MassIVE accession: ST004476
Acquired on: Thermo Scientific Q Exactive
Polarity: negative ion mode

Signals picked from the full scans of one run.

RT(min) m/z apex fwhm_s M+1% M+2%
11.35 140.963 6.9e4 10 - -
11.35 122.025 6.7e4 4 - -
11.36 475.989 1.0e5 29 - -
11.36 272.924 4.8e4 36 - -
11.37 122.985 5.1e4 23 - -
11.38 98.974 2.7e5 5 - -
11.39 97.000 3.8e5 16 - -
11.39 119.077 2.2e5 8 - -
11.39 141.071 6.8e4 8 - -
11.39 106.024 4.6e4 8 - -
11.41 532.841 5.6e4 48 - -
11.42 244.059 4.6e4 26 - -
11.43 280.035 3.4e5 30 - -
11.43 148.952 4.3e4 9 - -
11.45 122.025 7.4e4 19 - -
11.46 98.974 2.5e5 7 - -
11.47 135.045 1.0e5 41 - -
11.50 199.170 1.9e5 206 - -
11.51 96.939 2.9e5 10 - -
11.51 118.993 2.3e5 4 - -
11.52 182.989 4.2e4 23 - -
11.54 185.155 5.8e4 209 - -
11.55 78.982 4.3e4 29 - -
11.55 106.025 4.2e4 17 - -
11.59 96.939 2.6e5 9 - -
11.59 171.139 1.8e5 214 - -
11.64 126.905 2.3e5 9 - -
11.64 148.952 4.7e4 5 - -
11.67 182.989 4.4e4 9 - -
11.71 96.960 1.9e5 4 - -
11.72 334.026 2.2e5 13 26 -
11.72 97.001 1.8e5 7 - -
11.72 122.025 6.7e4 4 - -
11.72 807.098 4.4e4 14 - -
11.73 148.952 4.3e4 7 - -
11.74 667.064 4.2e5 12 22 47
11.74 306.067 8.2e4 13 28 -
11.74 140.964 6.5e4 19 - -
11.75 709.122 1.3e5 17 28 -
11.75 633.127 5.0e4 16 - -
11.76 742.068 2.5e5 9 23 7
11.76 333.531 1.1e5 14 - -
11.78 119.076 2.1e5 13 - -
11.80 122.025 7.5e4 14 - -
11.83 96.960 2.2e5 4 - -
11.87 423.030 8.0e4 21 20 -
11.88 96.939 2.0e5 13 - -
11.89 118.994 2.3e5 8 - -
11.91 119.077 2.3e5 9 - -
11.92 97.001 1.8e5 6 - -
11.92 105.955 7.9e4 26 - -
11.92 141.071 7.0e4 17 - -
11.92 106.025 4.2e4 11 - -
11.93 96.960 2.8e5 6 - -
11.96 98.974 1.7e5 18 - -
11.97 96.939 1.9e5 8 - -
12.02 205.160 6.7e4 189 - -
12.02 122.025 6.3e4 8 - -
12.04 126.905 2.6e5 18 - -
12.05 119.076 2.1e5 5 - -
12.05 97.000 1.7e5 8 - -
12.05 182.989 4.5e4 20 - -
12.06 96.960 3.0e5 8 - -
12.07 118.994 2.0e5 5 - -
12.07 96.939 1.5e5 4 - -
12.08 119.077 2.0e5 5 - -
12.08 97.001 1.6e5 5 - -
12.13 87.045 1.5e5 210 - -
12.14 96.960 3.0e5 4 - -
12.16 115.077 2.0e5 351 8 -
12.18 96.960 3.1e5 4 - -
12.21 148.952 4.7e4 8 - -
12.22 126.905 2.7e5 17 - -
12.22 182.989 4.8e4 26 - -
12.27 97.000 1.7e5 14 - -
12.27 118.994 1.7e5 8 - -
12.28 96.960 2.9e5 11 - -
12.29 314.905 3.7e5 136 - -
12.31 98.974 1.5e5 4 - -
12.31 198.918 9.7e4 170 - -
12.35 126.905 2.6e5 9 - -
12.37 145.154 4.5e4 10 - -
12.38 122.025 8.3e4 16 - -
12.38 227.101 5.9e4 27 - -
12.39 98.974 1.5e5 5 - -
12.39 135.045 1.0e5 33 - -
12.40 243.075 8.9e4 17 - -
12.40 521.983 6.3e4 22 - -
12.40 148.952 4.2e4 6 - -
12.42 98.974 1.4e5 5 - -
12.43 119.077 2.2e5 13 - -
12.43 97.001 1.5e5 8 - -
12.43 265.057 1.4e5 28 - -
12.43 141.071 7.5e4 13 - -
12.43 442.017 4.5e4 19 - -
12.46 96.960 2.4e5 4 - -
12.48 135.045 1.0e5 3 - -
12.48 145.042 4.3e4 16 - -
12.49 535.084 1.6e5 8 43 -
12.49 122.025 7.7e4 2 - -
12.49 191.108 4.7e4 32 - -
12.50 118.993 2.9e5 7 5 -
12.50 140.963 8.3e4 8 - -
12.50 239.129 7.1e4 16 - -
12.51 98.974 1.5e5 10 - -
12.51 135.045 1.1e5 8 - -
12.53 122.025 8.1e4 7 - -
12.56 158.090 4.1e4 58 - -
12.57 141.070 8.2e4 6 - -
12.57 106.024 5.9e4 6 - -
12.58 119.077 2.9e5 23 - -
12.58 105.955 9.1e4 20 - -
12.58 141.071 7.7e4 10 - -
12.58 106.025 5.4e4 10 - -
12.59 163.076 4.1e4 74 - -
12.61 166.014 5.4e4 42 - -
12.62 132.868 1.2e5 91 - -
12.62 134.865 7.8e4 86 - -
12.62 98.967 6.1e4 73 - -
12.62 134.866 4.4e4 23 - -
12.63 301.906 4.6e4 37 - -
12.66 434.864 9.6e4 129 - -
12.66 135.045 8.8e4 2 - -
12.69 96.960 2.6e5 4 - -
12.70 118.993 2.8e5 4 - -
12.70 140.963 8.5e4 18 - -
12.71 143.991 4.4e4 28 - -
12.72 146.966 2.1e5 26 - -
12.72 202.029 6.6e4 48 - -
12.72 200.023 4.7e4 35 - -
12.73 238.981 6.3e4 37 - -
12.73 157.976 5.3e4 38 - -
12.75 118.993 3.0e5 11 5 -
12.75 314.946 6.0e4 35 - -
12.77 135.045 1.2e5 8 - -
12.79 336.887 1.6e5 159 - -
12.79 202.026 1.3e5 49 - -
12.79 165.019 9.1e4 38 - -
12.79 181.014 4.8e4 45 - -
12.82 235.953 1.9e5 26 - -
12.85 96.960 3.1e5 11 - -
12.86 143.916 8.3e4 29 - -
12.90 147.030 2.4e5 11 - -
12.90 138.971 7.6e4 10 - -
12.90 122.025 7.6e4 12 - -
12.91 99.926 1.0e5 38 - -
12.91 129.019 9.8e4 46 - -
12.91 179.056 4.7e4 11 - -
12.92 258.182 6.8e4 12 - -
12.96 141.071 5.3e4 7 - -
12.96 106.025 4.7e4 7 - -
12.97 96.939 1.9e5 7 - -
12.98 119.077 2.7e5 5 - -
12.98 118.994 2.3e5 5 - -
12.98 97.000 1.9e5 7 - -
12.98 122.025 7.6e4 10 - -
13.00 161.914 5.7e4 35 - -
13.00 148.952 4.1e4 8 - -
13.01 118.993 2.7e5 14 - -
13.01 186.965 1.0e5 10 - -
13.02 96.939 1.8e5 7 - -
13.05 194.937 2.2e5 12 - -
13.05 98.956 6.3e4 11 - -
13.05 196.976 6.2e4 14 - -
13.06 512.822 4.2e4 24 - -
13.08 135.045 1.3e5 22 - -
13.09 106.041 2.3e5 2 - -
13.10 119.077 3.1e5 8 5 -
13.12 117.929 1.3e5 30 - -
13.13 194.900 6.7e4 18 - -
13.13 178.884 4.1e4 14 - -
13.14 118.993 2.9e5 4 - -
13.14 96.939 2.1e5 5 - -
13.14 98.974 1.9e5 19 - -
13.14 134.895 1.7e5 35 - -
13.14 197.895 1.5e5 17 14 -
13.14 274.872 1.5e5 20 - -
13.14 236.903 9.1e4 34 - -
13.14 352.890 9.1e4 31 - -
13.14 114.934 5.8e4 28 - -
13.15 136.892 5.8e4 33 - -
13.15 488.877 5.0e4 25 - -
13.15 432.856 4.7e4 31 - -
13.18 119.077 2.9e5 5 - -
13.18 97.000 2.1e5 7 - -
13.18 156.998 1.6e5 25 - -
13.18 390.900 1.3e5 26 - -
13.18 141.070 6.9e4 21 - -
13.18 182.989 4.1e4 43 - -
13.20 96.939 2.0e5 3 - -
13.21 334.880 1.3e5 35 - -
13.21 278.949 7.6e4 51 - -
13.21 272.924 6.8e4 40 - -
13.22 98.974 1.7e5 6 - -
13.22 304.188 5.5e4 12 - -
13.26 135.045 1.2e5 15 - -
13.27 314.880 9.8e4 44 - -
13.28 454.838 7.7e4 54 - -
13.30 98.974 1.6e5 9 - -
13.32 96.960 4.4e5 2 - -
13.34 119.077 2.8e5 7 - -
13.36 96.960 4.3e5 8 - -
13.37 118.993 2.6e5 9 - -
13.41 118.994 1.4e5 4 - -
13.41 159.114 4.4e4 9 - -
13.43 118.993 2.8e5 13 - -
13.44 98.025 4.3e5 2 - -
13.44 124.040 3.3e5 2 - -
13.44 72.993 2.4e5 2 - -
13.44 131.091 2.1e5 2 - -
13.44 135.051 1.8e5 2 - -
13.44 92.011 1.8e5 2 - -
13.44 222.098 1.6e5 2 - -
13.44 122.025 1.3e5 21 - -
13.44 136.040 1.3e5 4 - -
13.44 130.051 1.2e5 2 - -
13.44 118.051 9.8e4 2 - -
13.44 144.067 9.2e4 2 - -
13.44 238.093 8.6e4 4 - -
13.44 158.082 8.1e4 2 - -
13.44 110.025 7.1e4 2 - -
13.44 104.035 7.0e4 2 - -
13.44 346.260 6.7e4 2 - -
13.44 208.082 6.3e4 3 - -
13.44 220.083 4.7e4 3 - -
13.44 120.041 4.2e4 51 - -
13.46 140.964 5.6e4 14 - -
13.47 96.939 1.5e5 7 - -
13.51 96.960 3.4e5 5 - -
13.51 122.025 7.4e4 7 - -
13.54 119.077 2.8e5 30 - -
13.54 141.071 6.0e4 19 - -
13.54 175.946 4.5e4 101 - -
13.55 356.862 6.9e4 135 - -
13.61 237.942 5.7e4 69 - -
13.68 156.998 1.5e5 28 - -
13.69 252.924 1.2e5 99 - -
13.70 135.045 1.1e5 16 - -
13.71 98.974 1.0e5 5 - -
13.74 126.905 2.9e5 173 - -
13.78 119.077 1.6e5 5 - -
13.78 97.001 6.7e4 3 - -
13.81 118.994 2.0e5 4 - -
13.82 182.989 4.6e4 9 - -
13.84 294.993 7.0e4 79 - -
13.85 98.974 1.0e5 10 - -
13.86 200.943 4.8e4 144 - -
13.87 118.993 3.9e5 10 - -
13.87 92.011 1.4e5 4 - -
13.87 135.045 1.2e5 28 - -
13.91 182.989 4.6e4 3 - -
13.96 195.906 1.7e5 85 - -
13.97 192.911 6.4e4 50 - -
13.98 272.883 1.4e5 89 - -
13.99 96.939 7.3e4 4 - -
14.05 98.974 8.4e4 74 - -
14.06 148.952 4.2e4 21 - -
14.07 97.000 9.3e4 12 - -
14.09 119.077 2.7e5 10 - -
14.09 141.071 6.1e4 13 - -
14.09 105.955 5.6e4 8 - -
14.10 156.998 1.6e5 33 - -
14.14 118.993 2.8e5 6 - -
14.16 119.077 2.2e5 4 - -
14.17 97.001 6.9e4 4 - -
14.17 182.989 4.7e4 17 - -
14.17 141.071 4.1e4 3 - -
14.18 118.993 2.8e5 4 - -
14.18 140.963 6.0e4 19 - -
14.24 119.077 3.1e5 6 5 -
14.24 222.098 2.0e5 2 - -
14.24 135.045 1.1e5 27 - -
14.24 117.075 1.1e5 3 - -
14.24 122.025 1.1e5 41 - -
14.24 97.000 8.6e4 6 - -
14.24 118.051 7.4e4 16 - -
14.24 141.071 6.3e4 15 - -
14.24 224.165 5.9e4 5 - -
14.24 181.062 5.9e4 2 - -
14.24 346.260 4.5e4 5 - -
14.26 301.906 4.8e4 124 - -
14.27 96.939 7.6e4 4 - -
14.29 96.960 2.6e5 72 - -
14.29 140.964 5.3e4 5 - -
14.31 358.887 4.1e4 78 - -
14.40 182.989 4.3e4 13 - -
14.41 105.955 5.9e4 16 - -
14.46 118.993 2.9e5 8 - -
14.46 96.939 8.2e4 5 - -
14.48 119.077 2.6e5 4 - -
14.49 156.998 1.7e5 11 - -
14.49 97.000 7.9e4 18 - -
14.53 96.939 6.0e4 4 - -
14.53 140.964 4.3e4 4 - -
14.55 118.993 2.1e5 4 - -
14.64 92.011 1.5e5 2 - -
14.64 118.051 1.1e5 2 - -
14.64 122.025 1.0e5 33 - -
14.64 158.082 4.8e4 2 - -
14.69 135.045 1.1e5 4 - -
14.69 141.071 6.0e4 18 - -
14.71 222.098 2.0e5 2 - -
14.71 181.091 9.5e4 4 - -
14.71 181.062 5.3e4 6 - -
14.71 126.031 4.3e4 7 - -
14.72 118.993 3.1e5 6 - -
14.72 236.953 1.5e5 109 - -
14.73 135.045 9.2e4 2 - -
14.73 140.963 6.2e4 11 - -
14.74 276.895 8.5e4 140 - -
14.74 196.994 5.8e4 102 - -
14.75 92.011 1.7e5 2 - -
14.75 118.051 1.5e5 2 - -
14.75 74.988 4.9e4 2 - -
14.78 135.045 1.1e5 3 - -
14.80 119.077 3.6e5 4 - -
14.80 97.000 7.3e4 7 - -
14.80 105.955 7.2e4 8 - -
14.80 141.071 5.8e4 7 - -
14.82 224.166 7.9e4 2 - -
14.82 148.044 4.3e4 5 - -
14.83 135.045 1.0e5 7 - -
14.84 156.998 1.5e5 10 - -
14.86 96.977 8.5e4 122 - -
14.89 97.000 6.9e4 5 - -
14.90 118.993 1.7e5 3 - -
14.92 119.077 3.5e5 3 4 -
14.92 92.011 1.3e5 2 - -
14.92 122.025 9.8e4 8 - -
14.92 76.012 8.0e4 2 - -
14.92 97.001 6.2e4 4 - -
14.93 200.023 7.6e4 96 - -
14.93 105.955 7.4e4 3 - -
14.96 96.939 7.3e4 10 - -
14.98 106.041 1.4e5 3 - -
15.04 294.906 4.6e4 127 - -
15.05 101.981 4.1e4 42 - -
15.07 135.045 1.0e5 18 - -
15.07 143.991 7.7e4 70 - -
15.08 259.924 4.1e4 76 - -
15.09 119.076 2.7e5 5 5 -
15.09 124.984 7.5e4 98 - -
15.10 157.976 1.1e5 108 - -
15.12 118.993 2.5e5 5 - -
15.12 156.998 1.5e5 22 - -
15.14 181.947 2.4e5 139 - -
15.14 148.952 4.3e4 8 - -
15.15 181.009 9.5e4 84 - -
15.15 141.070 6.3e4 17 - -
15.15 196.929 5.0e4 77 - -
15.15 158.944 4.5e4 108 - -
15.16 172.958 2.4e5 105 - -
15.16 200.955 5.2e4 103 - -
15.17 154.947 5.7e4 87 - -
15.20 313.931 7.6e4 71 - -
15.22 182.989 4.5e4 11 - -
15.23 140.963 6.2e4 22 - -
15.25 105.955 8.1e4 13 - -
15.25 237.950 5.9e4 63 - -
15.26 135.045 9.2e4 5 - -
15.27 119.076 2.7e5 3 - -
15.27 232.979 4.1e4 108 - -
15.28 238.910 6.8e4 131 - -
15.29 72.993 2.6e5 2 - -
15.29 92.011 2.5e5 2 - -
15.29 222.098 2.2e5 2 - -
15.29 116.035 2.1e5 3 - -
15.29 122.025 1.3e5 29 - -
15.29 99.009 9.9e4 75 - -
15.29 158.082 9.2e4 2 - -
15.29 105.955 7.9e4 3 - -
15.29 89.051 4.3e4 21 - -
15.31 118.993 3.2e5 12 - -
15.31 159.015 4.4e4 38 - -
15.32 278.000 1.4e5 73 - -
15.32 260.892 4.3e4 52 - -
15.33 156.998 1.3e5 7 - -
15.34 119.077 3.9e5 4 - -
15.34 141.071 7.4e4 11 - -
15.35 134.865 8.6e4 20 - -
15.35 98.974 6.5e4 10 - -
15.35 148.063 4.1e4 6 - -
15.36 132.868 1.6e5 16 - -
15.36 298.931 1.2e5 126 - -
15.36 165.019 9.6e4 28 - -
15.36 223.020 7.8e4 84 - -
15.36 134.866 7.4e4 12 - -
15.36 282.958 5.3e4 55 - -
15.36 320.047 4.9e4 6 - -
15.36 136.863 4.7e4 7 - -
15.37 118.994 3.3e5 3 - -
15.37 100.004 1.9e5 169 - -
15.37 105.955 1.0e5 5 - -
15.38 127.897 2.7e5 42 - -
15.38 103.957 1.8e5 59 - -
15.39 120.041 5.4e4 22 - -
15.40 118.993 3.5e5 4 - -
15.40 140.963 7.5e4 11 - -
15.40 247.990 5.0e4 23 - -
15.41 98.025 3.8e5 35 - -
